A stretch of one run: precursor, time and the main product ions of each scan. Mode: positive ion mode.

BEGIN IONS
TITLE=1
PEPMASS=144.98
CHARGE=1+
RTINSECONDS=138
62.9301 115
80.9403 14
81.0710 12
87.0450 54
103.9564 74
121.9668 999
122.9704 11
144.9827 50
END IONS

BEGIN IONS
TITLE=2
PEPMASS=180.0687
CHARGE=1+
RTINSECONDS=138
55.0190 22
56.0506 57
60.0455 44
69.0345 20
71.0502 145
75.0274 19
88.0402 999
89.0436 28
99.0450 28
102.0556 72
116.0713 159
116.9867 18
117.0554 69
120.0662 188
162.0766 35
162.0919 83
163.0425 108
163.0873 23
180.0691 172
END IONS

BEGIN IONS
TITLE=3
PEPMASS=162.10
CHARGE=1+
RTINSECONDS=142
55.0554 145
63.0006 45
80.0271 999
81.0304 14
83.0865 205
89.0607 15
105.0342 36
117.0707 15
131.0497 32
132.1026 15
162.1038 30
END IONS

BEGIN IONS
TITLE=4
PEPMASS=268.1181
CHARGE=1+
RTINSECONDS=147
60.0455 50
72.0454 984
74.0610 41
86.0610 31
87.0450 184
102.0558 112
103.0398 54
111.0197 44
132.0660 85
137.0602 172
163.0761 37
177.0553 35
179.0711 44
187.0759 37
191.0708 47
203.0709 29
205.0867 41
220.0975 46
221.0815 66
232.0978 103
250.1079 127
268.1188 999
END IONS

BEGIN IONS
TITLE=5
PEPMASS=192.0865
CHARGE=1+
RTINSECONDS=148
85.0293 12
86.0610 20
102.0558 999
103.0398 55
103.0591 32
114.0558 23
132.0661 249
142.0503 10
146.0818 35
156.0660 12
160.0609 28
174.0768 40
192.0874 228
END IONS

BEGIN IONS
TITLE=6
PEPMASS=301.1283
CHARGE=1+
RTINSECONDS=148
69.0345 138
81.0345 13
83.0501 50
85.0294 86
87.0451 28
91.0398 28
99.0448 16
103.0398 18
111.0448 73
119.0498 999
120.0531 45
123.0446 30
127.0397 29
129.0552 197
137.0602 34
145.0500 70
147.0657 102
163.0610 13
165.0764 106
240.2329 99
265.1080 56
283.1160 72
END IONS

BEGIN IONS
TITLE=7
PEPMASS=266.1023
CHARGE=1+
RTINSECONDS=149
72.0454 106
85.0294 14
100.0401 999
101.0435 31
102.0557 14
103.0399 13
105.0342 13
107.0499 61
120.0814 97
121.0849 16
130.0504 19
145.0499 10
149.0605 17
150.0776 10
180.0874 23
223.9778 25
238.1077 12
241.9882 54
248.0919 12
256.0034 15
266.1028 173
END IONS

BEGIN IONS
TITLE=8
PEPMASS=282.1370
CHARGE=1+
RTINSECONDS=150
55.9826 8
69.0345 11
85.0657 12
89.0603 7
102.0922 21
103.0397 10
111.0444 8
114.9620 22
119.0498 132
120.0810 7
123.1174 22
129.0551 10
136.0623 214
142.0173 118
147.0660 10
171.0246 8
182.0488 473
183.0522 15
202.1807 23
226.0754 15
265.1084 8
282.1386 999
END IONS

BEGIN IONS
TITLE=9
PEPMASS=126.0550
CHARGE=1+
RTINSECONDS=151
80.0504 14
108.0451 999
109.0407 16
109.0486 44
110.0244 22
126.0556 744
END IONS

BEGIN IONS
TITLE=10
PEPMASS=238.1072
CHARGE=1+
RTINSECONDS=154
59.0503 27
60.0455 36
72.0454 999
74.0611 40
86.0610 60
87.0449 33
89.0607 56
102.0558 123
103.0398 43
107.0499 171
121.0653 30
133.0862 25
147.0450 33
149.0603 92
161.0605 27
163.0762 32
175.0761 48
190.0869 90
192.1018 29
202.0869 60
220.0975 173
238.1081 978
END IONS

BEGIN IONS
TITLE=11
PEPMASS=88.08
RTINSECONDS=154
59.0615 44
70.0298 36
70.0662 242
72.0454 80
88.0766 999
END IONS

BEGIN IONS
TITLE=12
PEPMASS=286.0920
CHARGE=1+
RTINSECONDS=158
139.0396 25
148.0611 11
154.0504 30
155.0583 123
156.0662 33
166.0507 37
168.0663 11
180.0659 65
190.0511 11
197.0684 19
198.0770 17
208.0609 26
209.0685 30
222.0768 22
226.0721 12
227.0801 18
232.0612 16
238.0715 14
240.0874 29
250.0724 22
268.0825 122
286.0930 999
END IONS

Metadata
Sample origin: Avena barbata
Mass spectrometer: Q Exactive
Preparation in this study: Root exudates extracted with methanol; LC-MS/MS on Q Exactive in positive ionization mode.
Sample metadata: method: positive mode, MS/MS, Q Exactive; setting: hydroponic culture; extract: methanol; time: 3 weeks; material: root exudate
Title: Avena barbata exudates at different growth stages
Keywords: Plant exudates, LCMS, Avena
